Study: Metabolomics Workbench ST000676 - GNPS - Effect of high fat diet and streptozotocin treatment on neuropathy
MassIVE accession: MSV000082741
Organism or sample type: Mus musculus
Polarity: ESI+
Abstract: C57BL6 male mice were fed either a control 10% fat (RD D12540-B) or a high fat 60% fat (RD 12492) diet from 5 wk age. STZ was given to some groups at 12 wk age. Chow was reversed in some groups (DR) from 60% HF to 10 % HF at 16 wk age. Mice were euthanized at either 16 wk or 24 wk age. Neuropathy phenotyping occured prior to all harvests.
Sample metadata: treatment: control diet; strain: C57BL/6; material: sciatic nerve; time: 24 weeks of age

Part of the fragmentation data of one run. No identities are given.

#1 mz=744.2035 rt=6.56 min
strong (>30%): 602.522 603.525 726.588
medium (5-30%): 264.269 546.524 564.533 601.519

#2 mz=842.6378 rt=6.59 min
strong (>30%): 657.580 784.586
medium (5-30%): 184.072

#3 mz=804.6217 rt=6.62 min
strong (>30%): 746.569
medium (5-30%): 184.073 605.550 619.560

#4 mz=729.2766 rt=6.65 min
strong (>30%): 264.268 548.537 549.541 710.587 711.592
medium (5-30%): 184.073 265.273 531.526 533.549 566.542 567.555
weak (<5%): 266.278

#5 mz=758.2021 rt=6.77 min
strong (>30%): 184.072
weak (<5%): 185.076

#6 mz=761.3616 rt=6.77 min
strong (>30%): 184.073
medium (5-30%): 125.000 185.075 759.165
weak (<5%): 86.097 184.962

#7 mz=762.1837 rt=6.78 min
strong (>30%): 184.073 185.076
medium (5-30%): 125.000
weak (<5%): 186.078

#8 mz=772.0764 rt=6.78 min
strong (>30%): 184.073 753.606 760.581 761.588
medium (5-30%): 262.253 263.257 313.274 337.276 573.547 575.493 575.515 591.549 599.500 723.500 724.469 724.499 754.605 772.072

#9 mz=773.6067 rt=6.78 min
strong (>30%): 184.072 313.273 337.274 338.278 576.507 755.607
medium (5-30%): 185.074 314.276 339.290 340.300 575.506 593.546 594.519 755.640 760.610 761.602 763.595 771.107

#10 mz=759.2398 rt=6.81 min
strong (>30%): 184.072
medium (5-30%): 185.077 756.548
weak (<5%): 757.545

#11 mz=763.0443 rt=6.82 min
strong (>30%): 184.073 185.076
medium (5-30%): 186.077
weak (<5%): 124.999

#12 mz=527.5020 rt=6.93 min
strong (>30%): 285.239 313.275 509.497
weak (<5%): 313.258

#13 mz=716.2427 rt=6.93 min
strong (>30%): 339.298 575.506
medium (5-30%): 184.074 325.275 326.269 340.274 340.282 340.295 341.291 376.262 377.265 574.537 575.482 577.521 601.498 714.526

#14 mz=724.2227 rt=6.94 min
strong (>30%): 361.273 364.259 577.518 583.508
medium (5-30%): 266.281 335.263 339.283 361.252 386.244 484.278 577.543
weak (<5%): 131.083 308.291 722.251

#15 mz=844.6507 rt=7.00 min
strong (>30%): 659.597
medium (5-30%): 786.602

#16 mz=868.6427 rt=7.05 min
strong (>30%): 683.595 810.602
medium (5-30%): 184.073

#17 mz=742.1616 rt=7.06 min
strong (>30%): 562.554 724.611
medium (5-30%): 264.270 278.285 544.546 580.569 601.520 627.536

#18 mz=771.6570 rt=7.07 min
strong (>30%): 630.548
medium (5-30%): 184.073 628.538 629.542

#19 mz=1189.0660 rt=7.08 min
strong (>30%): 1120.362 1183.387 1183.720
medium (5-30%): 289.150 937.110 993.653 1050.190 1087.336 1120.700 1123.727 1139.366 1173.259 1177.715 1184.055 1189.062

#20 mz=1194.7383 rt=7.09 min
strong (>30%): 1183.386 1183.723
medium (5-30%): 289.151 1087.332 1120.363 1120.698 1173.267 1177.712 1184.055 1189.061 1194.740
weak (<5%): 937.113 993.658 1050.197 1139.363 1189.401

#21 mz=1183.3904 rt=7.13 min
strong (>30%): 1120.355 1183.381
medium (5-30%): 803.415 937.111 993.656 1050.195 1087.336 1120.698 1173.264 1177.701 1178.049
weak (<5%): 289.149 588.309 887.575 1087.673 1123.720 1139.361 1177.376

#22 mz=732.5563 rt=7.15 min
strong (>30%): 591.535 732.561
medium (5-30%): 184.073

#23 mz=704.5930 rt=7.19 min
strong (>30%): 313.274 314.277 315.280 339.290 340.293 341.296 365.265 391.281 392.283 563.532
medium (5-30%): 364.261 366.268 390.278 463.303 464.301 561.524 562.527 686.536

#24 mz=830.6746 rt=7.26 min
strong (>30%): 830.682
medium (5-30%): 184.072 650.636 668.656 729.565 772.617
weak (<5%): 185.074 339.287 390.274 592.562 632.637 645.586 668.677 747.612 754.609 771.609 812.626

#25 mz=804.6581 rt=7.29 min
strong (>30%): 746.604
medium (5-30%): 184.072 417.335

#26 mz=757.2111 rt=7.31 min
strong (>30%): 264.268 576.570 738.625 739.624
medium (5-30%): 265.271 558.555 577.571 587.538 588.543 594.578
weak (<5%): 252.268 558.574 559.575 595.587

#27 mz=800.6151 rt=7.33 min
strong (>30%): 782.638 800.621
medium (5-30%): 184.072 337.272 341.305 602.574 603.529 620.587
weak (<5%): 262.251 263.255 601.570 619.584 621.544 638.603

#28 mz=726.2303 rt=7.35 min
strong (>30%): 335.259 337.269 339.286 388.265 585.520
medium (5-30%): 135.111 222.906 227.186 249.830 261.216 390.280 392.293 462.288 683.500
weak (<5%): 585.554

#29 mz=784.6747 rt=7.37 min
strong (>30%): 766.645
medium (5-30%): 184.073 264.268 265.271 586.583 601.517 603.588 604.594 622.607 643.562 725.508
weak (<5%): 602.585

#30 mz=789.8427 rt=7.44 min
strong (>30%): 184.072 185.075
medium (5-30%): 125.000 184.961 525.373 787.102
weak (<5%): 86.097 184.856

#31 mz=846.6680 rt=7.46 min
strong (>30%): 661.612 788.615
medium (5-30%): 184.073

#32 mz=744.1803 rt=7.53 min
strong (>30%): 603.535
medium (5-30%): 184.072 339.287 340.293 354.302 405.309 602.565 629.530
weak (<5%): 390.286 404.299 588.536

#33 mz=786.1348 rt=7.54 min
strong (>30%): 184.073
medium (5-30%): 605.602 606.581 623.615 767.651 768.634

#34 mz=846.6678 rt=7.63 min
strong (>30%): 661.612 788.617
medium (5-30%): 184.073

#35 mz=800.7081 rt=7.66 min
strong (>30%): 602.587 620.598 638.608 782.650
medium (5-30%): 184.073 264.269 590.587

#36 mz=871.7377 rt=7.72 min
strong (>30%): 813.682
medium (5-30%): 184.073 686.615
weak (<5%): 788.619

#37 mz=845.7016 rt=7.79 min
strong (>30%): 787.665 810.671 828.682 845.696
medium (5-30%): 184.072 629.601 630.613 647.617 648.619 660.600 666.626

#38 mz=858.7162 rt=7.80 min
strong (>30%): 858.708
medium (5-30%): 673.615 800.648
weak (<5%): 59.062 184.069 184.079 420.445 631.579 659.601 679.631 757.591 782.628 782.662 782.689 813.676 841.703

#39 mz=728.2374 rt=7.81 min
strong (>30%): 339.288 390.282 587.535
medium (5-30%): 337.287 339.311 392.293 462.314
weak (<5%): 189.164 338.215 462.291

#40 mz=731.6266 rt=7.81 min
strong (>30%): 339.288 340.292 392.292 393.295 590.558
medium (5-30%): 294.315 295.318 307.299 308.301 462.297 463.302 589.555 713.567 729.240
weak (<5%): 265.252 467.332

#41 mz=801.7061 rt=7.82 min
strong (>30%): 621.601 783.655
medium (5-30%): 184.072 264.268 603.590
weak (<5%): 265.271 602.585 620.594

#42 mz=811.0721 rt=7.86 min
strong (>30%): 630.617 792.670
medium (5-30%): 264.268 282.279 612.608 631.622 648.629 793.674
weak (<5%): 614.622

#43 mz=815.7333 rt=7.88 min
strong (>30%): 184.072 185.076
medium (5-30%): 186.077 797.680 813.089
weak (<5%): 124.999 653.626

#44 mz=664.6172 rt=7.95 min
strong (>30%): 608.393 646.610
medium (5-30%): 262.254 314.273 390.308 439.192 440.200 495.260 496.262 549.480 551.327 552.326 616.597 628.597 628.628 647.541
weak (<5%): 313.287 440.219

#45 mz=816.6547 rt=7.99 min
strong (>30%): 184.073 185.076 798.674
medium (5-30%): 125.000 618.609 636.621 814.073

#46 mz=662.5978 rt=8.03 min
strong (>30%): 341.304 645.543
medium (5-30%): 203.178 269.225 287.236 361.273 627.532

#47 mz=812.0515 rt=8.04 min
strong (>30%): 631.620 793.674
medium (5-30%): 262.252 263.256 613.611 630.616 632.632 649.630 650.644

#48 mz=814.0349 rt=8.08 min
strong (>30%): 184.073 633.636 651.647
medium (5-30%): 632.633 650.645 795.680
weak (<5%): 284.295 615.625

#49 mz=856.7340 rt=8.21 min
strong (>30%): 838.704 856.727
medium (5-30%): 658.643 659.600 676.648 780.672
weak (<5%): 264.267 339.287 395.352 618.616 657.636 675.649 677.609 694.668 798.678

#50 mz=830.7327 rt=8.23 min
strong (>30%): 650.635 812.686
medium (5-30%): 264.268 265.271 620.624 630.616 631.621 632.624 648.627 649.633 668.647

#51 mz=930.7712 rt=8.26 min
strong (>30%): 810.683 930.781
medium (5-30%): 630.618 648.628 828.687 829.694 843.664 872.697
weak (<5%): 102.128 184.073 631.566 631.631 794.681 811.672 811.701 813.693 842.659 872.739

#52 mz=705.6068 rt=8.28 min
strong (>30%): 407.314 408.315 600.503 688.558
medium (5-30%): 59.062 184.071 405.298 406.308 409.329 410.322 410.341 433.337 434.336 687.549
weak (<5%): 318.261 572.476 599.484 670.542

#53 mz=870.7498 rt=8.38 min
strong (>30%): 794.686 870.745
medium (5-30%): 632.633 812.697
weak (<5%): 59.063 184.073 264.268 614.621 650.641 867.969

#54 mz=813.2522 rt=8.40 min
strong (>30%): 264.268 632.633 633.638 794.685 795.689
medium (5-30%): 265.272 282.279 614.623 615.626 650.644 651.647
weak (<5%): 252.268 616.640

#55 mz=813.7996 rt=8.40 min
strong (>30%): 633.635 795.687
medium (5-30%): 184.073 264.267 265.271 614.622 615.625 632.633 651.647
weak (<5%): 603.626 617.640

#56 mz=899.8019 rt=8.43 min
strong (>30%): 794.686 812.698 841.715
medium (5-30%): 184.073 632.632 714.644 839.681

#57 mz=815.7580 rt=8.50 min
strong (>30%): 184.072 635.651 653.662
medium (5-30%): 125.000 634.648 652.659 797.691 813.098

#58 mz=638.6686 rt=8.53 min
strong (>30%): 337.278 509.188 603.541 620.585 621.311 638.669
medium (5-30%): 59.061 121.097 265.252 307.299 339.280 339.298 395.350 396.363 603.512 603.604
weak (<5%): 603.568

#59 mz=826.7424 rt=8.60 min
strong (>30%): 646.649 808.702
medium (5-30%): 264.268 628.639 664.660

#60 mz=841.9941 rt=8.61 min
strong (>30%): 184.072 661.668 679.675
medium (5-30%): 660.666 678.680 782.631 823.715
weak (<5%): 838.679

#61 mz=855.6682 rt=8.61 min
strong (>30%): 714.647 844.677 855.672
medium (5-30%): 184.073 807.583 845.678
weak (<5%): 683.591 713.643

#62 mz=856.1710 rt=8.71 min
strong (>30%): 838.712 844.673 845.674 856.167
medium (5-30%): 184.072 658.644 676.659 807.586 808.589
weak (<5%): 683.590 684.597

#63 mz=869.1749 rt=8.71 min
strong (>30%): 184.073 685.601 809.593 844.680 845.682 866.659 867.664 869.175
medium (5-30%): 146.982 662.625 663.611 683.597 684.597 709.605 807.578 808.591 810.599 833.595

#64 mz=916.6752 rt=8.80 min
strong (>30%): 916.676
medium (5-30%): 733.608 857.596 858.694
weak (<5%): 184.072

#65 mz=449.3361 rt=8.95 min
strong (>30%): 59.063 449.335
medium (5-30%): 321.215 393.314
weak (<5%): 171.155 322.202 368.305

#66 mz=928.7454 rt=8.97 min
strong (>30%): 870.694 928.747
medium (5-30%): 184.072 868.606

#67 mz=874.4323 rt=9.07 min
strong (>30%): 184.073 185.076
medium (5-30%): 186.077 689.644 871.925
weak (<5%): 125.000

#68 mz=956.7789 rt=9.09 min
strong (>30%): 898.727 956.775
medium (5-30%): 184.073 873.714
weak (<5%): 872.717

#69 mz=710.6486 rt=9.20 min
strong (>30%): 411.347 437.362 577.518
medium (5-30%): 439.376 465.394 549.486

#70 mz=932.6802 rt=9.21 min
strong (>30%): 874.717
medium (5-30%): 184.073 873.711

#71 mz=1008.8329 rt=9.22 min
strong (>30%): 990.831 1008.832
medium (5-30%): 546.523 564.534

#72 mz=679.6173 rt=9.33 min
strong (>30%): 679.614
medium (5-30%): 397.367 644.643 661.609 661.666
weak (<5%): 264.269 265.272 292.301 311.257 339.291 396.358 425.398 642.626 643.641 660.663

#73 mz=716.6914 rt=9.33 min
strong (>30%): 339.289 575.511 601.515 716.694
medium (5-30%): 59.062 184.069 378.277 699.496
weak (<5%): 341.291 369.008 378.293 575.551 601.552 609.249 609.268 681.593

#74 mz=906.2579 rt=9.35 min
strong (>30%): 906.250
medium (5-30%): 355.068 429.087
weak (<5%): 207.029 221.082 281.050 341.018 415.042 504.343 576.503 604.520 606.497 835.628 847.691 889.185 894.684 895.682 895.722
